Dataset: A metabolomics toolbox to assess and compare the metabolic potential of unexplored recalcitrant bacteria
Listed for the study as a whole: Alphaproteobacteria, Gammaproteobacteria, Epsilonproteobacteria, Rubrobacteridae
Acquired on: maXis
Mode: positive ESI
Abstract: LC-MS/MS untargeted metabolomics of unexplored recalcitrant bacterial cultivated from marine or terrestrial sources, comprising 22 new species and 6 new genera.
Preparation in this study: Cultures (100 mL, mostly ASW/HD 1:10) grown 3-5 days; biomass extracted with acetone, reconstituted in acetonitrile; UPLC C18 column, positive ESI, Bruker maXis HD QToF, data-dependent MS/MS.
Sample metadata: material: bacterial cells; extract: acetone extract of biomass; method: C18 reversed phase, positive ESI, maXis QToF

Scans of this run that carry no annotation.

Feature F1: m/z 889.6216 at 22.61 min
889.6179 100

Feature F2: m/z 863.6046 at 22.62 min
551.3032 1
863.6040 100

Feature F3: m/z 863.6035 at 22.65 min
863.6041 100

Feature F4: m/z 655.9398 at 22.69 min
654.4290 14
655.9393 100

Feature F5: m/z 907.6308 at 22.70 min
907.6310 100

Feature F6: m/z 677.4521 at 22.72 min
70.0649 11
115.0865 11
675.4586 5
675.5312 5
677.4519 100

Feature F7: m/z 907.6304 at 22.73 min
907.6304 100

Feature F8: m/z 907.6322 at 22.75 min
595.3267 2
907.6296 100

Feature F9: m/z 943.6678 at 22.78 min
744.4792 5
943.6661 100

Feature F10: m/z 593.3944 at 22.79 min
593.3941 100

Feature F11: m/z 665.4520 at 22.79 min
632.4204 5
663.4366 19
663.9359 14
665.4510 100

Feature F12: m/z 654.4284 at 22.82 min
654.4298 100

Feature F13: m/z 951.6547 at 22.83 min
166.9747 3
467.3202 6
745.4817 6
749.5747 10
750.5817 3
949.6547 3
951.6562 100

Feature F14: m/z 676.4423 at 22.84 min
70.0649 9
115.0867 9
676.4423 100

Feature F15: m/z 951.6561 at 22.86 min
467.3197 3
745.4846 3
749.5750 5
750.5831 2
951.6561 100

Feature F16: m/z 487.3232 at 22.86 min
487.3232 100
487.3605 31

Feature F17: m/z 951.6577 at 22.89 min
166.9749 3
467.3186 3
639.3574 3
745.4836 2
749.5768 6
750.5797 3
951.6566 100

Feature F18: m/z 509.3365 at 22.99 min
507.3283 12
509.3362 100

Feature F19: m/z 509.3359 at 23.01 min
507.3276 6
509.3355 100

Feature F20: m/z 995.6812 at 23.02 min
995.6819 100

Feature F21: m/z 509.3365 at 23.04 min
469.3762 2
507.3268 6
509.3354 100

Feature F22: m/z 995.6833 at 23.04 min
995.6821 100

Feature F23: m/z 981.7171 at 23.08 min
979.7018 17
981.7170 100

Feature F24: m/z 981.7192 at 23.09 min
979.7051 25
981.7198 100

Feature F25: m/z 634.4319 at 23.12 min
90.9763 8
226.9513 22
362.9265 4
632.4177 4
632.9171 5
634.4324 100

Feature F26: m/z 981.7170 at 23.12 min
979.7025 54
981.7184 100

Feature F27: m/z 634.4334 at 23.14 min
90.9762 5
226.9511 17
362.9235 3
632.4200 3
634.4321 100

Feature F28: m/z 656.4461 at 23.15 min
654.4295 5
654.9316 8
656.4446 100

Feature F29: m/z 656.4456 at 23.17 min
654.9325 2
656.4451 100

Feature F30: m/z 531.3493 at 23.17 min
530.3792 6
530.8798 4
531.3498 100
531.3853 17

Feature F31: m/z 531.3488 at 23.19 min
530.3769 3
531.3495 100
531.3864 11

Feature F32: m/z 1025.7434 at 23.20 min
1023.7283 41
1025.7427 100

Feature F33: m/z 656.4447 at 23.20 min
655.4379 52
655.9400 39
656.4448 100

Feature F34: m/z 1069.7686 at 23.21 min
1067.7548 36
1069.7699 100

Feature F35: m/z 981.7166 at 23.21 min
979.7022 34
981.7180 100

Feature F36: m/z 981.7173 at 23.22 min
979.7023 30
981.7173 100

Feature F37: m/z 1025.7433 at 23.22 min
727.4985 2
1023.7295 32
1025.7443 100

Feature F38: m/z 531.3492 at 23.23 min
531.3487 100
531.3853 10

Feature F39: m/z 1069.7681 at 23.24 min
1067.7542 44
1069.7697 100

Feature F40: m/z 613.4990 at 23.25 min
611.4113 18
611.9128 21
613.5002 100

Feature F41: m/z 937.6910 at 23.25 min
935.6763 34
937.6914 100

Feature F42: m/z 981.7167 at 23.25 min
979.7022 46
981.7173 100

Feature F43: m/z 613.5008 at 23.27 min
611.4095 17
611.9138 15
613.4996 100

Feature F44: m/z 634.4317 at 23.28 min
90.9764 6
226.9510 13
362.9260 2
634.4310 100

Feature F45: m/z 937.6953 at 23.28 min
935.6771 57
937.6912 100

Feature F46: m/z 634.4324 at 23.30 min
90.9764 3
158.9636 1
226.9514 9
294.9393 1
362.9268 2
632.4182 1
634.4324 100

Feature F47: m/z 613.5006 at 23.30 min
611.4127 26
611.9140 29
613.5009 100

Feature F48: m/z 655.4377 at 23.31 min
654.4293 3
654.9327 4
655.4379 100

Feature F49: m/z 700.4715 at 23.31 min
90.9768 8
137.0686 4
226.9514 10
362.9272 7
633.4210 4
634.4328 8
634.9318 5
635.4393 4
700.4711 100

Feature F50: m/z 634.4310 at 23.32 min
90.9768 3
226.9509 10
362.9261 3
634.4322 100

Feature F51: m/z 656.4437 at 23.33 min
654.4307 1
656.4459 100

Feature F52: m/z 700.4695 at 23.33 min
90.9767 6
226.9510 11
362.9262 7
634.4331 5
634.9332 4
700.4708 100

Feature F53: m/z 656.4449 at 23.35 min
655.4385 31
655.9397 22
656.4453 100

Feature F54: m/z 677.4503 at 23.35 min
70.0646 7
115.0864 6
405.3490 3
677.4512 100

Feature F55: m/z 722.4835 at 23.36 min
656.4467 9
656.9484 10
720.4691 6
722.4838 100

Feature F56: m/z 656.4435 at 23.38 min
655.4374 40
655.9387 31
656.4446 100

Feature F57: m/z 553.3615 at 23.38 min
551.3528 13
553.3622 100

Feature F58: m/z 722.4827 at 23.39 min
656.4462 7
656.9499 5
720.4681 8
722.4844 100

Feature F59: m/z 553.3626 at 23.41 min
551.3529 6
553.3623 100

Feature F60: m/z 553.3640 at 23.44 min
551.3549 7
553.3624 100

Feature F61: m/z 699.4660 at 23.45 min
90.9767 4
226.9512 5
362.9272 3
699.4648 100

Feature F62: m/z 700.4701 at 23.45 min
90.9765 4
226.9518 7
362.9252 4
430.9131 2
700.4714 100

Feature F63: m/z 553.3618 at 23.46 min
551.3533 6
553.3623 100

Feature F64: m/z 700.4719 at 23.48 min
90.9765 3
226.9520 3
362.9262 2
430.9143 1
700.4709 100

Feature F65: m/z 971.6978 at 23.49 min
971.6972 100

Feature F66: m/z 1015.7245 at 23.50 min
166.9746 2
744.4755 3
1015.7239 100

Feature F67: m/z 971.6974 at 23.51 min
689.4371 1
971.6961 100

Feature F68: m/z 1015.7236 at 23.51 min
166.9749 2
733.4694 1
744.4826 2
1015.7224 100

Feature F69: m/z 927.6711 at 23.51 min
925.7419 2
927.6713 100

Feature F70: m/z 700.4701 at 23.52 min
90.9762 2
226.9512 6
362.9276 2
700.4709 100

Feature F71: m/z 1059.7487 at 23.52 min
166.9742 3
467.3213 5
777.4951 3
859.5762 3
1059.7490 100

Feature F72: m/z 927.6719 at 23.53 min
750.5734 1
925.7453 1
927.6719 100

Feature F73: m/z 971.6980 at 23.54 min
971.6977 100

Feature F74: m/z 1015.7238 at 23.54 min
166.9762 3
744.4793 2
1015.7236 100

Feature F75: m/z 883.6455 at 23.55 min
177.0602 2
467.3214 2
749.5753 10
750.5796 5
883.6454 100

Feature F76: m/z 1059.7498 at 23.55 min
1059.7490 100

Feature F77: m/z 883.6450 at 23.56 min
467.3192 2
745.4767 1
749.5746 7
750.5765 3
817.5607 1
883.6444 100

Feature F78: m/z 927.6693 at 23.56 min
925.7424 2
927.6705 100

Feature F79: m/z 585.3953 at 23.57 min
585.3950 100

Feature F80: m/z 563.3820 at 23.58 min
90.9763 3
226.9503 9
561.3948 5
563.3829 100

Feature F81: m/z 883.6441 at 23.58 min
467.3199 2
745.4822 2
749.5753 8
750.5786 3
883.6451 100

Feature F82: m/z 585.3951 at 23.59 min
585.3959 100

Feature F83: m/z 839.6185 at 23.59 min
90.9765 2
226.9503 3
839.6187 100

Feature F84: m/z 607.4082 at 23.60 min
90.9769 1
226.9518 2
227.2029 1
265.9619 4
605.4207 1
607.4091 100

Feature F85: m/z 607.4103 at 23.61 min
129.9878 1
226.9512 2
265.9617 2
605.4193 1
607.4095 100

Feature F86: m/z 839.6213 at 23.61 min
90.9770 2
226.9510 2
362.9259 2
839.6213 100

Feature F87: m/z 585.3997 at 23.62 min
585.3963 100
585.8981 71

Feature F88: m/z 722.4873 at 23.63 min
721.4756 30
721.9780 24
722.4839 100
722.9865 80

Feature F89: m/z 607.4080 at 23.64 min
226.9510 1
265.9628 3
309.2787 1
607.4094 100

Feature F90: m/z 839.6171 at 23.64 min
90.9762 2
226.9516 3
362.9265 2
839.6200 100

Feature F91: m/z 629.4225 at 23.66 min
227.1996 1
629.4216 100
